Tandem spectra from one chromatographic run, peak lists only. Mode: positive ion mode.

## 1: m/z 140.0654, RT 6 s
(51.939;6)|(53.000;3)|(80.996;11)|(82.063;2)|(83.931;2)|(96.078;54)|(96.917;7)|(97.079;12)|(113.090;5)|(140.067;100)

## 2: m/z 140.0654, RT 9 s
(52.996;3)|(55.936;7)|(80.995;7)|(96.078;70)|(97.081;14)|(97.920;4)|(113.963;3)|(114.947;3)|(123.049;3)|(140.068;100)

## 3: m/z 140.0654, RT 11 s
(53.037;6)|(80.995;14)|(96.078;100)

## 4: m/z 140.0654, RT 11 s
(52.999;21)|(56.933;15)|(56.964;31)|(81.055;24)|(83.075;12)|(94.065;20)|(96.078;100)|(96.919;18)|(96.935;13)|(97.079;15)|(116.054;4)|(140.066;62)

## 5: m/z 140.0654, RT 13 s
(52.999;59)|(55.933;9)|(57.938;21)|(58.063;9)|(72.934;14)|(80.992;23)|(81.054;16)|(95.918;14)|(96.078;79)|(96.927;8)|(99.001;27)|(100.032;4)|(140.067;100)

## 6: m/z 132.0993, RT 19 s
(58.065;100)|(59.073;24)|(77.038;55)|(107.053;5)

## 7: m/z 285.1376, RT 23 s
(87.976;15)|(90.057;4)|(110.056;4)|(127.041;5)|(155.076;8)|(162.100;4)|(163.968;3)|(184.043;2)|(188.069;5)|(243.130;4)|(244.089;2)|(256.113;3)|(267.129;10)|(269.105;14)|(270.106;2)|(270.129;3)|(271.112;4)|(285.140;100)

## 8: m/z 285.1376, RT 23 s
(84.045;33)|(87.039;57)|(104.017;48)|(110.055;27)|(122.970;30)|(152.068;73)|(154.068;70)|(156.039;48)|(156.078;39)|(159.066;54)|(172.077;59)|(184.060;100)|(185.067;42)|(201.069;28)|(224.951;25)|(225.075;25)|(240.094;44)|(242.913;33)

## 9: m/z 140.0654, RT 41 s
(52.948;19)|(52.997;55)|(55.051;22)|(58.063;24)|(65.037;34)|(68.045;67)|(70.064;53)|(72.935;14)|(80.994;16)|(81.056;37)|(82.059;18)|(85.012;16)|(91.053;25)|(96.077;100)|(98.063;21)|(110.053;20)|(112.998;24)|(117.003;15)

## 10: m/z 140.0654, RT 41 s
(55.015;17)|(56.943;32)|(60.988;6)|(63.022;76)|(65.042;8)|(66.032;7)|(70.062;100)|(75.021;37)|(76.016;22)|(77.037;59)|(79.055;24)|(90.044;54)|(97.011;43)|(106.952;12)|(115.053;16)|(128.017;34)

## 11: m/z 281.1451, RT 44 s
(57.032;4)|(147.091;71)|(148.093;5)|(281.148;100)

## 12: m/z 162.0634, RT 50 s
(56.962;1)|(60.080;1)|(61.025;1)|(79.052;1)|(93.044;1)|(103.036;3)|(118.959;1)|(120.056;13)|(121.057;2)|(123.045;1)|(132.067;1)|(135.065;1)|(136.074;1)|(136.090;1)|(144.055;3)|(146.057;1)|(147.040;1)|(162.066;100)

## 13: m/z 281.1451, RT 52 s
(71.031;6)|(73.048;5)|(75.065;5)|(89.079;10)|(131.080;5)|(147.115;100)|(148.115;10)

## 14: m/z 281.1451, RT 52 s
(57.051;19)|(61.046;4)|(69.052;11)|(104.071;4)|(132.091;6)|(133.094;5)|(145.097;9)|(147.115;100)|(148.119;15)|(209.091;5)

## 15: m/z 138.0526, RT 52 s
(53.018;10)|(65.059;7)|(70.089;10)|(77.057;28)|(81.074;6)|(93.075;4)|(94.085;100)|(95.087;17)|(96.099;18)|(111.109;4)|(120.066;10)|(121.050;9)

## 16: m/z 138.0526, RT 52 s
(50.029;8)|(51.040;37)|(53.056;6)|(55.056;6)|(65.057;100)|(66.054;7)|(66.063;8)|(74.033;10)|(75.043;31)|(77.058;40)|(92.075;8)|(93.056;5)|(93.077;12)

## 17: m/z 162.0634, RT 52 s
(82.083;6)|(91.075;5)|(118.088;6)|(120.077;100)|(121.081;11)|(144.079;12)|(147.089;4)

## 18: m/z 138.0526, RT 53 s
(65.056;17)|(66.060;13)|(77.058;69)|(78.060;12)|(93.076;8)|(94.086;100)|(95.087;5)|(96.097;52)|(97.100;7)|(110.101;7)|(120.062;22)|(121.051;8)

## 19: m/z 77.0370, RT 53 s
(51.041;100)|(52.045;10)|(53.053;4)|(64.017;8)

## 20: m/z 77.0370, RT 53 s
(50.033;34)|(51.040;100)|(52.033;12)|(52.045;7)|(53.055;16)|(74.034;14)|(75.043;10)

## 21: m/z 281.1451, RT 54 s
(70.047;10)|(99.064;8)|(109.073;15)|(118.085;14)|(122.090;12)|(124.080;10)|(126.151;8)|(147.115;100)|(148.100;19)|(165.019;9)|(195.109;7)|(208.027;12)|(211.110;6)|(220.116;12)|(236.152;8)|(238.151;11)|(240.089;22)|(254.160;12)

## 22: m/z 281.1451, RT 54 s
(57.049;19)|(58.057;19)|(61.045;16)|(68.054;29)|(91.073;22)|(97.084;17)|(106.087;19)|(132.030;15)|(147.114;100)|(167.082;41)|(177.095;25)|(182.100;18)|(194.100;23)|(202.085;16)|(207.125;23)|(225.041;38)|(239.078;24)|(266.103;22)

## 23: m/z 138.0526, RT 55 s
(53.015;7)|(65.056;11)|(77.058;83)|(78.057;7)|(92.068;11)|(93.052;18)|(93.078;34)|(94.085;100)|(95.087;7)|(96.053;6)|(96.098;29)|(109.961;12)|(120.068;22)|(120.111;7)

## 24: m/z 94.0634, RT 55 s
(50.032;12)|(51.040;100)|(52.044;7)|(66.064;8)|(77.058;28)

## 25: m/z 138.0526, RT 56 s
(51.039;41)|(54.055;11)|(62.032;5)|(65.056;100)|(66.063;36)|(74.033;14)|(75.041;32)|(76.044;15)|(77.057;62)|(92.070;15)|(93.079;37)|(96.100;5)|(113.059;5)|(115.075;5)

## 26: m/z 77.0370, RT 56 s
(51.039;100)|(52.044;8)|(53.056;5)|(64.014;25)

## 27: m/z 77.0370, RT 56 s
(50.032;10)|(51.038;100)|(51.371;5)|(52.042;16)|(75.044;4)

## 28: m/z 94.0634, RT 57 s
(51.039;8)|(54.051;7)|(67.070;15)|(67.951;5)|(77.058;100)|(78.061;7)

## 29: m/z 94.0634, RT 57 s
(50.032;16)|(51.039;100)|(52.046;23)|(65.055;12)|(67.950;7)|(75.044;7)

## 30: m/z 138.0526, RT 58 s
(53.016;20)|(55.033;5)|(69.055;11)|(70.084;30)|(78.051;9)|(81.076;7)|(83.069;7)|(84.099;19)|(93.052;10)|(93.076;44)|(94.084;42)|(96.098;100)|(109.051;18)|(110.077;11)|(120.066;22)|(121.046;28)|(125.080;7)

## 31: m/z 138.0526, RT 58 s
(53.018;34)|(65.058;87)|(67.057;26)|(70.053;35)|(70.082;37)|(77.057;48)|(82.051;30)|(82.083;46)|(84.102;25)|(92.069;58)|(94.045;40)|(94.086;94)|(95.067;27)|(96.098;100)|(113.056;25)|(120.070;30)|(123.085;24)|(124.134;26)

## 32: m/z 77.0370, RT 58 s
(51.039;100)|(52.001;6)|(52.032;11)|(52.046;6)|(53.054;69)|(54.050;11)|(61.029;17)|(64.018;7)

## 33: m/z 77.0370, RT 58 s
(51.038;100)|(52.038;14)|(53.055;62)|(54.060;6)|(64.017;37)|(66.065;12)

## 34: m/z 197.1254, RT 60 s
(55.034;19)|(70.044;100)|(71.049;4)|(72.059;21)|(98.031;6)

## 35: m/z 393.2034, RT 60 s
(58.043;43)|(61.007;100)|(101.033;53)|(109.038;87)|(112.015;72)|(124.016;50)|(125.967;49)|(134.964;42)|(139.957;50)|(144.053;65)|(185.968;42)|(194.031;52)|(231.051;72)|(245.061;64)|(250.949;34)|(253.036;35)|(267.045;42)|(274.055;36)

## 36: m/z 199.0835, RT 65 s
(55.052;25)|(58.993;14)|(75.024;12)|(77.036;24)|(103.049;11)|(107.047;35)|(116.045;10)|(127.053;100)|(128.051;62)|(130.068;19)|(131.045;20)|(131.060;13)|(142.047;15)|(152.055;19)|(154.065;37)|(156.069;21)|(158.081;13)|(180.063;16)

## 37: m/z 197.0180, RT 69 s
(145.057;9)|(154.062;5)|(155.078;5)|(172.042;3)|(197.020;100)

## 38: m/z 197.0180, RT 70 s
(126.087;6)|(142.067;5)|(143.082;6)|(152.108;10)|(197.017;100)

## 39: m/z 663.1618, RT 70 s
(197.020;100)|(198.019;10)|(243.068;6)|(343.079;70)|(344.084;20)|(345.085;9)|(663.161;21)

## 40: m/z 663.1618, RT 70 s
(197.018;100)|(198.021;16)|(343.076;17)|(344.110;8)

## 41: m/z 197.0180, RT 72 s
(70.067;100)|(96.054;87)|(104.047;98)|(128.053;82)|(139.083;85)|(153.105;55)|(156.993;61)|(157.099;27)|(194.165;61)

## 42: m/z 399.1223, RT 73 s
(182.047;4)|(183.054;3)|(196.057;5)|(249.096;2)|(266.102;5)|(267.106;18)|(268.103;4)|(271.125;10)|(278.086;3)|(279.085;3)|(295.101;2)|(296.088;5)|(304.073;5)|(308.118;2)|(315.110;3)|(339.104;9)|(368.178;3)|(399.127;100)

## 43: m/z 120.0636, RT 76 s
(56.035;29)|(74.008;8)|(74.045;100)|(75.049;8)|(84.029;4)|(93.053;6)|(120.062;18)

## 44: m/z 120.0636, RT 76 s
(56.036;100)|(57.036;11)|(65.025;5)|(74.045;68)|(77.021;6)|(91.038;4)|(93.053;5)|(102.039;9)|(103.040;12)|(120.065;10)

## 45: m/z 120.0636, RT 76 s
(51.009;34)|(52.005;14)|(56.035;80)|(65.023;20)|(77.000;7)|(77.024;100)|(78.024;9)|(94.044;13)

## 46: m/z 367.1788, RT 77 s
(237.090;42)|(244.062;46)|(253.060;100)|(265.074;79)|(267.100;36)|(307.121;71)|(327.017;68)|(350.142;26)|(351.047;32)

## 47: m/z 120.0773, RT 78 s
(50.999;7)|(56.026;4)|(65.012;8)|(66.020;5)|(74.036;5)|(77.012;42)|(91.025;20)|(92.025;6)|(93.042;14)|(94.012;9)|(103.027;100)|(104.029;8)

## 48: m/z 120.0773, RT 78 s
(51.000;100)|(51.995;5)|(62.999;5)|(65.013;26)|(67.002;5)|(77.013;88)|(91.027;15)

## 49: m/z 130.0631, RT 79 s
(50.998;63)|(58.038;11)|(77.010;100)|(78.013;7)|(102.016;6)|(103.021;5)

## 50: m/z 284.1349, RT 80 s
(56.050;12)|(127.074;10)|(130.066;100)|(142.077;8)|(159.097;7)|(170.063;17)|(170.085;7)|(200.081;4)|(201.124;7)|(207.135;5)|(213.091;7)|(228.097;7)|(258.105;9)|(265.827;6)|(266.071;27)|(267.118;18)|(268.115;4)

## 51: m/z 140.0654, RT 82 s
(56.051;9)|(63.023;19)|(64.031;13)|(75.024;12)|(77.036;35)|(81.059;28)|(86.017;27)|(88.027;17)|(89.041;10)|(91.054;23)|(97.029;13)|(101.037;42)|(102.044;15)|(114.839;8)|(115.055;100)|(116.047;19)|(117.053;17)|(127.049;21)

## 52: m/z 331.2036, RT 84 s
(91.057;67)|(99.059;71)|(103.050;56)|(115.049;71)|(118.065;91)|(120.047;58)|(139.848;57)|(159.089;70)|(168.070;85)|(171.059;54)|(183.090;66)|(188.105;81)|(195.066;74)|(199.085;74)|(249.047;66)|(260.110;65)|(291.057;54)|(300.111;100)

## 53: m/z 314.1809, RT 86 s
(85.043;37)|(92.054;60)|(96.064;54)|(97.066;35)|(107.045;42)|(118.066;49)|(129.066;35)|(130.069;57)|(151.082;32)|(156.080;61)|(169.074;100)|(170.080;35)|(183.087;39)|(197.104;41)|(215.080;42)|(225.061;29)|(230.070;29)|(252.096;32)

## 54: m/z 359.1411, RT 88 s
(124.080;4)|(127.132;2)|(147.064;11)|(183.063;7)|(210.053;5)|(218.078;4)|(229.154;2)|(240.136;4)|(257.045;9)|(258.045;2)|(259.044;2)|(283.098;4)|(297.190;2)|(316.097;2)|(343.077;2)|(343.137;5)|(345.113;4)|(359.142;100)

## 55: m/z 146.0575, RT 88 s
(60.078;10)|(77.040;3)|(79.053;3)|(91.054;6)|(102.095;6)|(104.050;2)|(116.062;7)|(118.065;37)|(119.068;15)|(119.089;4)|(120.078;3)|(121.027;3)|(130.063;8)|(133.012;7)|(133.055;8)|(146.060;100)

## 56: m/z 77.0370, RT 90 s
(50.991;6)|(51.022;44)|(51.988;7)|(52.015;12)|(53.037;37)|(54.346;5)|(77.038;100)

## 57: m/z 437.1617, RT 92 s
(116.068;8)|(140.068;4)|(148.073;3)|(165.086;5)|(255.101;4)|(264.126;4)|(280.151;5)|(306.172;5)|(311.134;6)|(394.176;3)|(397.101;5)|(398.012;5)|(398.039;3)|(419.088;3)|(420.189;4)|(421.072;2)|(422.089;6)|(437.162;100)

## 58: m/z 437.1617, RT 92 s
(83.089;93)|(91.050;65)|(96.051;55)|(130.063;52)|(195.103;51)|(198.076;57)|(200.061;57)|(225.092;59)|(237.111;100)|(325.133;53)|(345.166;40)|(368.004;40)|(395.139;49)|(396.077;40)|(419.053;44)|(420.117;47)|(421.221;48)|(422.159;44)

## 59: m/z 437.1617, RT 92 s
(91.053;100)|(124.111;52)|(140.081;41)|(164.066;80)|(175.029;48)|(203.978;77)|(212.057;54)|(236.999;48)|(263.074;84)|(279.090;46)|(297.083;60)|(310.118;63)|(311.135;59)|(314.092;36)|(373.125;41)|(379.116;35)|(393.073;37)|(421.080;43)

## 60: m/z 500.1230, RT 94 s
(101.097;26)|(150.050;11)|(169.044;10)|(287.130;14)|(311.115;10)|(343.161;13)|(354.072;100)|(356.079;23)|(362.137;12)|(367.217;28)|(371.097;19)|(452.004;21)|(455.318;11)|(456.139;15)|(457.137;24)|(458.067;19)|(482.168;12)|(483.171;13)

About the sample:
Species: Antarctic bacteria
Acquired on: Agilent QTOF
Treatment: sodium nitroprusside (SNP)
Medium: R2YE
Dataset: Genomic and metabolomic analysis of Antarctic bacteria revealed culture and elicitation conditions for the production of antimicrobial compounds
